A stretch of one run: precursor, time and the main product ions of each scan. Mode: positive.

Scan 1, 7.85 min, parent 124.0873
(115.970;6)
(124.088;100)

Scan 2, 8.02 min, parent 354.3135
(137.134;21)
(153.158;14)
(159.118;15)
(175.110;22)
(193.157;10)
(207.204;17)
(233.078;13)
(247.092;15)
(271.247;17)
(273.265;12)
(307.262;24)
(331.299;100)
(351.212;11)
(352.359;14)

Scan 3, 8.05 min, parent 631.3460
(107.047;5)
(175.145;4)
(185.146;5)
(195.056;5)
(243.134;4)
(265.207;4)
(267.157;5)
(289.167;4)
(377.192;4)
(421.343;7)
(434.372;4)
(551.394;6)
(629.408;8)
(631.341;100)

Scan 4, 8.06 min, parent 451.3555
(95.085;42)
(123.119;39)
(159.118;42)
(173.121;28)
(175.149;64)
(177.163;41)
(187.147;100)
(191.176;34)
(201.163;71)
(203.184;76)
(239.183;36)
(289.250;31)
(291.226;29)
(391.329;62)

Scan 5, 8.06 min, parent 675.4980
(177.115;4)
(222.076;4)
(227.192;4)
(255.965;4)
(261.142;5)
(389.205;4)
(499.366;4)
(530.369;4)
(555.418;13)
(556.438;9)
(595.426;4)
(615.444;10)
(673.451;50)
(675.504;100)

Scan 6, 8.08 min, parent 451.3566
(173.134;8)
(177.166;20)
(187.107;7)
(187.147;14)
(189.161;8)
(192.114;8)
(201.163;32)
(203.180;11)
(261.181;11)
(262.192;7)
(275.202;10)
(391.333;14)
(449.315;9)
(451.352;100)

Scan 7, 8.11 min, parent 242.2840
(121.104;10)
(141.127;12)
(184.075;8)
(242.286;100)

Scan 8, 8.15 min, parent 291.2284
(165.089;13)
(175.060;17)
(187.151;12)
(198.107;11)
(211.169;6)
(217.157;11)
(235.099;5)
(245.157;14)
(247.131;10)
(275.169;15)
(291.232;100)

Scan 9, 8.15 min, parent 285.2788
(99.081;18)
(103.074;11)
(117.093;13)
(125.100;21)
(129.088;13)
(207.103;9)
(208.213;11)
(240.232;18)
(251.227;10)
(267.191;18)
(269.256;12)
(285.282;100)

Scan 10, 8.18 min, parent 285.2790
(85.099;2)
(111.087;18)
(111.119;9)
(139.112;27)
(171.145;13)
(173.168;10)
(215.206;8)
(233.210;10)
(240.229;7)
(241.236;25)
(285.281;100)

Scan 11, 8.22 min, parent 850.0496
(177.062;4)
(209.078;4)
(226.231;4)
(359.953;6)
(411.942;5)
(641.492;4)
(675.978;10)
(694.014;5)
(808.001;100)
(809.016;12)
(810.018;8)
(847.563;5)
(847.623;6)
(850.053;23)

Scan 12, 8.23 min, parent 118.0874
(117.068;17)
(117.100;18)
(118.085;100)
(118.116;3)

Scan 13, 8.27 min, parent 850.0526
(113.061;6)
(175.996;6)
(179.107;6)
(294.189;6)
(320.911;6)
(351.221;7)
(365.160;6)
(431.209;7)
(450.321;7)
(452.954;7)
(808.000;100)
(809.023;15)
(847.536;6)
(850.055;19)

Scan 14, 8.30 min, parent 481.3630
(85.097;11)
(111.078;9)
(139.071;9)
(143.086;10)
(152.117;9)
(172.069;9)
(181.127;8)
(181.157;9)
(209.121;8)
(255.242;10)
(396.347;8)
(478.357;22)
(479.349;15)
(481.369;100)

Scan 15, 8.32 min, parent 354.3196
(113.098;15)
(145.103;18)
(153.127;19)
(163.145;13)
(167.142;15)
(189.125;23)
(199.173;14)
(293.286;14)
(311.302;23)
(312.294;16)
(319.295;15)
(331.301;78)
(332.304;19)
(354.318;100)

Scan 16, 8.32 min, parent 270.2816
(111.055;76)
(131.084;91)
(224.086;43)
(226.130;91)
(226.261;100)
(230.134;86)
(230.215;69)

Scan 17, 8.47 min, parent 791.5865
(117.092;1)
(163.074;2)
(195.106;2)
(261.230;1)
(281.245;1)
(303.119;2)
(319.158;1)
(413.265;1)
(463.267;1)
(621.462;1)
(788.526;1)
(789.494;2)
(789.554;3)
(791.581;100)

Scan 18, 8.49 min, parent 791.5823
(99.044;3)
(99.078;3)
(174.166;4)
(175.138;4)
(245.012;3)
(283.273;4)
(309.211;3)
(319.142;3)
(347.178;3)
(469.359;3)
(505.363;2)
(754.567;4)
(789.564;10)
(791.590;100)

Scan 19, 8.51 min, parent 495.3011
(127.075;10)
(153.091;7)
(157.107;7)
(162.903;9)
(181.083;10)
(226.211;14)
(235.126;13)
(239.238;8)
(240.175;9)
(263.249;10)
(267.164;7)
(493.380;7)
(493.413;7)
(495.304;100)

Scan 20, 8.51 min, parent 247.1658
(124.087;100)
(247.164;39)

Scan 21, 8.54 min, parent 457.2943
(113.133;9)
(123.114;12)
(153.059;16)
(185.117;13)
(233.212;15)
(256.252;11)
(315.232;16)
(412.182;10)
(437.360;12)
(438.360;14)
(438.413;15)
(455.295;15)
(455.339;19)
(457.290;100)

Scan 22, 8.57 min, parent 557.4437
(133.092;64)
(161.133;71)
(194.089;34)
(213.157;27)
(233.173;31)
(245.147;29)
(266.161;33)
(271.092;37)
(316.278;29)
(368.163;35)
(421.232;39)
(471.249;27)
(514.355;27)
(555.425;100)

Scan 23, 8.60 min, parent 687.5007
(87.044;3)
(117.089;3)
(171.139;4)
(178.090;3)
(203.123;5)
(204.140;3)
(221.132;3)
(261.168;5)
(430.392;3)
(515.341;3)
(547.332;3)
(685.458;3)
(685.508;3)
(687.500;100)

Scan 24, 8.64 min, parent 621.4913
(118.095;10)
(125.099;9)
(171.137;22)
(203.125;10)
(207.212;11)
(224.917;10)
(227.200;100)
(269.950;10)
(363.256;14)
(393.985;9)
(455.997;11)
(619.364;26)
(619.453;25)
(621.488;10)

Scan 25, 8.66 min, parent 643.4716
(99.056;10)
(117.090;13)
(127.147;9)
(155.124;9)
(166.080;11)
(207.102;19)
(233.177;16)
(235.150;10)
(281.253;20)
(351.268;10)
(362.722;11)
(392.337;10)
(399.221;9)
(643.474;100)

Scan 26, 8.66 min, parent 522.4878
(95.087;12)
(149.052;13)
(153.100;15)
(226.211;19)
(242.241;15)
(263.233;54)
(266.241;13)
(280.259;63)
(281.289;13)
(298.273;27)
(299.277;25)
(439.112;15)
(504.482;40)
(522.481;100)

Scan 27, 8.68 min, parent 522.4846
(109.061;14)
(124.074;11)
(203.183;17)
(219.134;12)
(226.217;31)
(262.256;18)
(264.176;11)
(280.262;24)
(281.262;13)
(284.262;38)
(293.207;12)
(298.274;25)
(504.489;21)
(522.481;100)

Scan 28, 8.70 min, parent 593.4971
(99.079;17)
(169.197;35)
(171.138;26)
(175.135;17)
(227.200;100)
(227.238;38)
(228.207;14)
(251.184;23)
(285.279;48)
(309.173;14)
(310.310;46)
(311.185;15)
(511.288;30)
(591.417;28)

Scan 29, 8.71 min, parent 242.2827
(174.139;6)
(242.283;100)

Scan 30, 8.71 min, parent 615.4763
(81.068;5)
(123.120;10)
(153.091;6)
(157.121;4)
(228.123;5)
(229.204;4)
(250.152;4)
(334.181;5)
(374.231;5)
(411.365;15)
(595.619;5)
(612.443;7)
(613.467;18)
(615.481;100)

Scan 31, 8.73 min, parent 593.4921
(117.090;68)
(169.195;43)
(170.204;49)
(172.151;44)
(175.136;59)
(227.196;100)
(227.234;100)
(233.179;72)
(285.280;91)
(286.284;50)
(309.224;39)
(310.314;58)
(343.320;42)
(511.276;55)

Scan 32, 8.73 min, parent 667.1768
(115.074;39)
(117.090;28)
(175.132;48)
(225.042;37)
(233.038;35)
(253.217;41)
(355.080;42)
(357.064;35)
(359.042;47)
(429.090;100)
(552.341;36)
(664.507;34)
(664.535;36)
(665.539;81)

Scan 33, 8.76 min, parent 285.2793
(123.122;37)
(178.121;41)
(222.190;7)
(237.880;21)
(249.176;11)
(251.122;32)
(253.213;29)
(257.248;100)
(275.260;49)
(283.260;17)

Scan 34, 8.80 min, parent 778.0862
(117.092;21)
(157.119;12)
(175.129;15)
(203.148;8)
(255.234;9)
(335.255;8)
(445.281;9)
(449.943;8)
(541.959;12)
(693.992;100)
(694.991;26)
(736.036;66)
(737.041;10)
(778.085;28)

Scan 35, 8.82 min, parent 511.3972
(111.115;5)
(125.060;5)
(137.101;5)
(142.938;40)
(181.127;8)
(211.132;7)
(250.255;7)
(251.197;7)
(272.197;5)
(285.256;7)
(439.269;6)
(494.464;9)
(509.432;9)
(511.393;100)

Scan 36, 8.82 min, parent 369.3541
(87.022;14)
(111.114;12)
(153.090;10)
(161.133;17)
(175.135;14)
(193.130;8)
(197.118;13)
(225.150;17)
(234.230;12)
(250.263;18)
(307.195;13)
(327.133;17)
(367.370;11)
(369.355;100)

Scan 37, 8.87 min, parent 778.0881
(232.970;7)
(255.236;8)
(310.297;7)
(342.746;8)
(409.943;7)
(429.965;11)
(449.961;11)
(545.364;7)
(693.995;100)
(695.007;9)
(736.032;31)
(737.040;7)
(775.599;12)
(778.083;38)

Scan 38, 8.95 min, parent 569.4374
(93.069;11)
(111.085;16)
(160.119;14)
(177.108;13)
(181.114;12)
(231.072;11)
(235.124;12)
(255.246;14)
(265.277;12)
(310.317;12)
(338.308;11)
(552.504;12)
(566.533;14)
(569.437;100)

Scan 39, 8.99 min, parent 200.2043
(135.087;100)
(181.091;86)

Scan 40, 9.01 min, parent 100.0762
(99.054;30)
(100.077;100)

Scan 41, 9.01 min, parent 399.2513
(143.016;20)
(185.977;22)
(213.181;32)
(229.150;18)
(237.147;18)
(257.188;18)
(261.253;15)
(273.218;18)
(299.165;43)
(299.195;24)
(321.164;18)
(397.293;17)
(397.397;26)
(399.254;100)

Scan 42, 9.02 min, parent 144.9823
(103.954;9)
(121.965;84)
(122.967;3)
(123.967;2)
(131.963;13)
(144.981;100)

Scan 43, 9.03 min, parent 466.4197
(165.133;5)
(171.140;5)
(226.216;100)
(227.225;19)
(239.148;5)
(241.218;6)
(244.227;33)
(244.262;5)
(245.238;7)
(251.168;4)
(253.181;5)
(337.246;5)
(379.297;5)
(449.410;8)

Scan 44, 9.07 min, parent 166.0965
(76.211;4)
(166.097;100)

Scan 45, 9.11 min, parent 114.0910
(97.063;21)
(114.090;100)

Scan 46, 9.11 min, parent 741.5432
(117.090;11)
(239.096;17)
(281.244;10)
(299.062;68)
(300.060;13)
(301.062;14)
(344.972;11)
(355.069;12)
(359.034;19)
(360.029;10)
(415.038;13)
(429.090;18)
(503.113;24)
(741.547;100)

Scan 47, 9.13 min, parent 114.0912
(113.107;12)
(113.965;26)
(114.071;22)
(114.090;100)

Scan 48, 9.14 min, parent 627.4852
(89.064;22)
(115.075;17)
(175.134;23)
(231.200;24)
(233.169;15)
(267.155;18)
(269.252;15)
(281.250;22)
(289.233;16)
(313.183;14)
(313.312;14)
(411.375;23)
(485.344;21)
(627.477;100)

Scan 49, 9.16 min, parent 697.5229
(157.123;2)
(177.120;2)
(191.013;2)
(215.133;3)
(221.137;3)
(233.174;5)
(234.177;3)
(255.238;3)
(267.231;3)
(281.255;6)
(379.249;4)
(465.357;3)
(691.490;3)
(697.521;100)

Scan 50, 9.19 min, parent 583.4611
(99.079;10)
(103.073;11)
(117.092;12)
(235.205;7)
(282.288;10)
(296.163;9)
(311.313;8)
(326.300;9)
(327.208;9)
(371.258;9)
(487.330;11)
(507.380;9)
(566.515;8)
(583.455;100)

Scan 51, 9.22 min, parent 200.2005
(88.075;18)
(200.201;100)

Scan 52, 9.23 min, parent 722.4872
(269.244;14)
(327.079;25)
(383.139;25)
(439.201;43)
(440.203;16)
(495.266;57)
(496.268;21)
(551.326;44)
(552.329;18)
(607.388;46)
(608.391;11)
(663.450;100)
(664.455;40)
(665.462;13)

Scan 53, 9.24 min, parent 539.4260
(103.079;100)
(124.087;100)
(199.127;88)
(203.134;70)
(234.177;78)
(250.250;97)
(251.247;91)
(281.290;95)
(283.286;93)
(298.180;76)
(501.482;70)
(536.331;65)
(537.529;73)
(537.548;85)

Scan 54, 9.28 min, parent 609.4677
(87.043;3)
(95.083;3)
(109.098;5)
(110.103;4)
(117.089;4)
(119.080;3)
(146.021;3)
(153.090;3)
(157.124;3)
(229.204;4)
(263.172;3)
(269.251;3)
(607.519;4)
(609.470;100)

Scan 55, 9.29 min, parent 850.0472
(117.090;10)
(175.134;10)
(233.173;6)
(234.180;3)
(292.219;3)
(319.934;4)
(407.315;4)
(451.951;3)
(563.970;6)
(655.980;6)
(675.982;10)
(808.003;100)
(809.008;21)
(850.048;44)

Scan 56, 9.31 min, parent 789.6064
(124.089;13)
(175.130;7)
(203.126;6)
(205.147;3)
(240.237;3)
(307.257;4)
(436.346;4)
(551.320;5)
(551.347;6)
(608.410;6)
(663.457;5)
(785.675;3)
(787.603;9)
(789.603;100)

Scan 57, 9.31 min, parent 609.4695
(115.109;35)
(132.091;32)
(162.906;41)
(175.133;85)
(189.162;26)
(222.151;28)
(233.174;26)
(279.180;24)
(309.278;30)
(311.191;28)
(369.334;28)
(382.079;27)
(386.138;25)
(609.462;100)

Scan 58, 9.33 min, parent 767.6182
(117.087;49)
(129.092;16)
(157.119;15)
(169.193;23)
(175.134;22)
(217.139;15)
(227.238;57)
(285.279;100)
(286.291;31)
(295.220;18)
(343.321;25)
(465.348;20)
(689.509;16)
(767.628;14)

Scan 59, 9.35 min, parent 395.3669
(91.057;12)
(95.082;16)
(107.084;16)
(124.087;18)
(143.110;13)
(159.112;16)
(167.181;14)
(233.221;13)
(240.166;17)
(247.242;24)
(255.217;11)
(334.306;13)
(338.195;13)
(395.372;100)

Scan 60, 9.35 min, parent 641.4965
(111.079;8)
(209.137;9)
(297.175;8)
(297.207;8)
(299.172;9)
(307.270;12)
(309.281;11)
(319.165;10)
(469.284;11)
(555.511;10)
(588.475;9)
(638.509;10)
(639.423;9)
(641.497;100)

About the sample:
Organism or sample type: Homo sapiens
Instrument: maXis
Preparation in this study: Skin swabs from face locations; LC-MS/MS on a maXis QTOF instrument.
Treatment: Colgate facial cleanser
Time: day 14, 0 hours after use
Material: facial skin swab
Data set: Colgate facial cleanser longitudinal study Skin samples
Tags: Facial cleanser, skin, temporal
